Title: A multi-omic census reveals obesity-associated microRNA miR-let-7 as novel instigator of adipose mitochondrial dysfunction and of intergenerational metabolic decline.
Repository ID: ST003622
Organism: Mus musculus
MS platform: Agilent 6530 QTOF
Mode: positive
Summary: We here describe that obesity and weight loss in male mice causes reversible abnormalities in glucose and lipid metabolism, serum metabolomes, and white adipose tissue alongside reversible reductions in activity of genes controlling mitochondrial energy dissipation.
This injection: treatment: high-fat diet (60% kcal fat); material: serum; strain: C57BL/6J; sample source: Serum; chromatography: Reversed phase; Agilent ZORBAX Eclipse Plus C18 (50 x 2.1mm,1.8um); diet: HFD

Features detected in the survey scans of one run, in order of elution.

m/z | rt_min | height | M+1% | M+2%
105.054 | 2.06 | 9.1e2 | - | -
224.127 | 2.06 | 7.0e2 | - | -
87.045 | 2.07 | 3.0e3 | - | -
313.040 | 2.07 | 2.4e3 | - | -
200.002 | 2.07 | 2.4e3 | - | -
127.037 | 2.07 | 2.1e3 | - | -
329.009 | 2.07 | 1.9e3 | - | -
241.026 | 2.07 | 1.7e3 | - | -
131.930 | 2.07 | 1.4e3 | - | -
185.040 | 2.07 | 1.3e3 | - | -
247.048 | 2.07 | 9.5e2 | - | -
163.059 | 2.07 | 9.2e2 | - | -
147.109 | 2.07 | 9.1e2 | - | -
188.052 | 2.07 | 8.7e2 | - | -
445.085 | 2.07 | 8.3e2 | - | -
213.980 | 2.07 | 6.7e2 | - | -
149.019 | 2.07 | 2.7e3 | - | -
274.127 | 2.07 | 2.4e3 | - | -
335.029 | 2.07 | 1.6e3 | - | -
189.011 | 2.07 | 1.2e3 | - | -
203.972 | 2.07 | 1.1e3 | - | -
241.156 | 2.07 | 8.7e2 | - | -
217.104 | 2.07 | 7.9e2 | - | -
233.058 | 2.08 | 2.4e3 | - | -
268.102 | 2.08 | 1.1e3 | - | -
151.039 | 2.08 | 6.8e2 | - | -
322.054 | 2.08 | 1.1e3 | - | -
61.039 | 2.08 | 7.5e2 | - | -
306.081 | 2.09 | 3.9e3 | - | -
184.987 | 2.09 | 9.1e2 | - | -
184.030 | 2.09 | 7.0e2 | - | -
136.047 | 2.10 | 2.7e3 | - | -
191.022 | 2.10 | 1.7e3 | - | -
98.984 | 2.10 | 1.4e3 | - | -
289.069 | 2.10 | 1.3e3 | - | -
574.162 | 2.11 | 1.2e3 | - | -
130.046 | 2.11 | 1.1e3 | - | -
443.127 | 2.12 | 3.7e3 | 27 | -
127.043 | 2.12 | 1.0e3 | - | -
215.141 | 2.12 | 1.6e3 | - | -
369.013 | 2.12 | 1.3e3 | - | -
159.026 | 2.13 | 2.0e3 | - | -
215.138 | 2.13 | 1.6e3 | - | -
511.173 | 2.13 | 8.6e2 | - | -
353.039 | 2.13 | 8.5e2 | - | -
133.049 | 2.13 | 7.2e2 | - | -
408.148 | 2.13 | 4.0e3 | 25 | -
575.128 | 2.13 | 2.0e3 | 30 | -
277.147 | 2.13 | 1.2e3 | - | -
374.166 | 2.13 | 7.9e2 | - | -
367.143 | 2.13 | 6.8e2 | - | -
144.062 | 2.14 | 1.1e3 | - | -
308.046 | 2.14 | 1.0e3 | - | -
101.077 | 2.14 | 7.6e2 | - | -
183.986 | 2.15 | 8.2e2 | - | -
404.129 | 2.15 | 2.7e3 | - | -
194.117 | 2.16 | 9.1e2 | - | -
309.048 | 2.16 | 8.9e2 | - | -
924.018 | 2.16 | 1.5e3 | - | -
142.962 | 2.16 | 7.8e2 | - | -
234.132 | 2.17 | 1.4e3 | - | -
224.126 | 2.17 | 8.7e2 | - | -
207.989 | 2.17 | 7.4e2 | - | -
207.985 | 2.18 | 1.1e3 | - | -
139.965 | 2.18 | 9.1e2 | - | -
130.526 | 2.18 | 8.0e2 | - | -
147.046 | 2.18 | 2.3e3 | - | -
147.072 | 2.18 | 1.8e3 | - | -
156.041 | 2.18 | 1.2e3 | - | -
130.968 | 2.18 | 7.6e2 | - | -
295.159 | 2.19 | 1.4e3 | - | -
133.926 | 2.19 | 8.5e2 | - | -
156.046 | 2.20 | 1.3e3 | - | -
68.993 | 2.20 | 8.5e2 | - | -
109.076 | 2.20 | 8.5e2 | - | -
189.008 | 2.21 | 1.5e3 | - | -
216.046 | 2.21 | 1.3e3 | - | -
147.110 | 2.21 | 7.9e2 | - | -
181.988 | 2.21 | 7.9e2 | - | -
149.019 | 2.21 | 2.3e3 | - | -
326.091 | 2.21 | 9.6e2 | - | -
959.963 | 2.21 | 8.6e2 | - | -
194.117 | 2.21 | 8.4e2 | - | -
441.296 | 2.21 | 8.3e2 | - | -
188.048 | 2.22 | 1.3e3 | - | -
200.001 | 2.22 | 9.4e2 | - | -
923.248 | 2.22 | 9.2e2 | - | -
142.054 | 2.22 | 7.6e2 | - | -
69.033 | 2.22 | 6.7e2 | - | -
203.054 | 2.22 | 2.0e3 | - | -
178.124 | 2.22 | 9.3e2 | - | -
168.064 | 2.22 | 7.3e2 | - | -
127.038 | 2.23 | 1.4e3 | - | -
84.960 | 2.23 | 1.2e3 | - | -
151.035 | 2.23 | 1.2e3 | - | -
85.029 | 2.23 | 9.2e2 | - | -
72.081 | 2.23 | 7.0e2 | - | -
240.120 | 2.24 | 1.4e3 | - | -
146.079 | 2.24 | 9.3e2 | - | -
205.053 | 2.24 | 8.2e2 | - | -
959.955 | 2.24 | 6.9e2 | - | -
159.063 | 2.24 | 9.5e2 | - | -
180.989 | 2.24 | 7.6e2 | - | -
263.078 | 2.26 | 1.1e3 | - | -
195.990 | 2.26 | 8.5e2 | - | -
116.976 | 2.26 | 1.4e3 | - | -
149.986 | 2.26 | 8.7e2 | - | -
924.014 | 2.27 | 2.0e3 | - | -
129.056 | 2.27 | 9.3e2 | - | -
128.069 | 2.27 | 9.1e2 | - | -
142.959 | 2.28 | 9.6e2 | - | -
260.149 | 2.28 | 8.8e2 | - | -
207.987 | 2.28 | 7.7e2 | - | -
135.101 | 2.28 | 1.5e3 | - | -
223.991 | 2.29 | 1.0e3 | - | -
157.082 | 2.29 | 1.4e3 | - | -
178.122 | 2.29 | 1.3e3 | - | -
123.057 | 2.29 | 8.6e2 | - | -
175.051 | 2.29 | 6.9e2 | - | -
130.966 | 2.30 | 1.1e3 | - | -
243.134 | 2.31 | 3.9e3 | - | -
157.084 | 2.31 | 1.1e3 | - | -
194.119 | 2.31 | 1.0e3 | - | -
695.345 | 2.31 | 8.3e2 | - | -
392.140 | 2.31 | 8.2e2 | - | -
101.079 | 2.31 | 1.0e3 | - | -
386.127 | 2.31 | 8.6e2 | - | -
215.139 | 2.31 | 8.1e2 | - | -
217.089 | 2.31 | 7.7e2 | - | -
354.217 | 2.31 | 7.5e2 | - | -
235.091 | 2.32 | 1.0e3 | - | -
438.071 | 2.32 | 6.9e2 | - | -
119.087 | 2.32 | 6.8e2 | - | -
221.092 | 2.32 | 2.2e3 | - | -
204.121 | 2.32 | 9.8e2 | - | -
330.163 | 2.32 | 9.2e2 | - | -
96.962 | 2.33 | 8.6e2 | - | -
193.932 | 2.33 | 6.7e2 | - | -
144.103 | 2.33 | 1.8e3 | - | -
130.968 | 2.34 | 8.6e2 | - | -
61.037 | 2.34 | 7.9e2 | - | -
252.144 | 2.34 | 7.0e2 | - | -
274.125 | 2.35 | 3.1e3 | - | -
139.963 | 2.35 | 1.2e3 | - | -
178.124 | 2.35 | 1.1e3 | - | -
280.998 | 2.35 | 6.8e2 | - | -
263.079 | 2.35 | 1.0e3 | - | -
233.061 | 2.36 | 3.6e3 | - | -
156.043 | 2.36 | 1.3e3 | - | -
199.998 | 2.36 | 1.1e3 | - | -
174.954 | 2.36 | 1.1e3 | - | -
101.078 | 2.36 | 8.2e2 | - | -
127.037 | 2.37 | 1.5e3 | - | -
225.001 | 2.37 | 1.2e3 | - | -
113.964 | 2.37 | 1.2e3 | - | -
147.074 | 2.37 | 9.3e2 | - | -
241.024 | 2.37 | 9.3e2 | - | -
149.019 | 2.37 | 3.2e3 | - | -
188.050 | 2.37 | 2.7e3 | - | -
216.045 | 2.37 | 2.2e3 | - | -
189.006 | 2.37 | 1.4e3 | - | -
181.984 | 2.38 | 7.7e2 | - | -
223.989 | 2.38 | 1.1e3 | - | -
185.042 | 2.38 | 7.9e2 | - | -
136.050 | 2.39 | 3.2e3 | - | -
419.316 | 2.39 | 1.1e3 | - | -
441.299 | 2.39 | 6.8e2 | - | -
203.054 | 2.39 | 2.2e3 | - | -
149.985 | 2.39 | 8.4e2 | - | -
131.929 | 2.40 | 1.3e3 | - | -
90.507 | 2.40 | 1.0e3 | - | -
349.109 | 2.40 | 8.9e2 | - | -
146.077 | 2.40 | 8.9e2 | - | -
156.048 | 2.41 | 1.2e3 | - | -
60.045 | 2.41 | 8.9e2 | - | -
194.120 | 2.41 | 8.5e2 | - | -
197.998 | 2.41 | 7.3e2 | - | -
180.988 | 2.42 | 9.8e2 | - | -
190.103 | 2.42 | 7.7e2 | - | -
174.960 | 2.42 | 7.8e2 | - | -
160.077 | 2.43 | 1.5e3 | - | -
139.966 | 2.43 | 1.2e3 | - | -
130.044 | 2.44 | 9.4e2 | - | -
195.994 | 2.45 | 9.3e2 | - | -
241.156 | 2.45 | 7.3e2 | - | -
259.124 | 2.45 | 2.3e3 | - | -
259.128 | 2.46 | 2.1e3 | - | -
124.086 | 2.46 | 9.6e2 | - | -
152.025 | 2.46 | 9.5e2 | - | -
230.100 | 2.46 | 8.5e2 | - | -
184.984 | 2.46 | 8.3e2 | - | -
130.968 | 2.46 | 8.3e2 | - | -
146.076 | 2.47 | 1.0e3 | - | -
257.968 | 2.47 | 8.0e2 | - | -
123.055 | 2.47 | 7.5e2 | - | -
152.021 | 2.47 | 9.7e2 | - | -
207.985 | 2.47 | 9.0e2 | - | -
316.000 | 2.48 | 2.6e3 | - | -
162.112 | 2.48 | 6.9e2 | - | -
159.001 | 2.48 | 1.3e3 | - | -
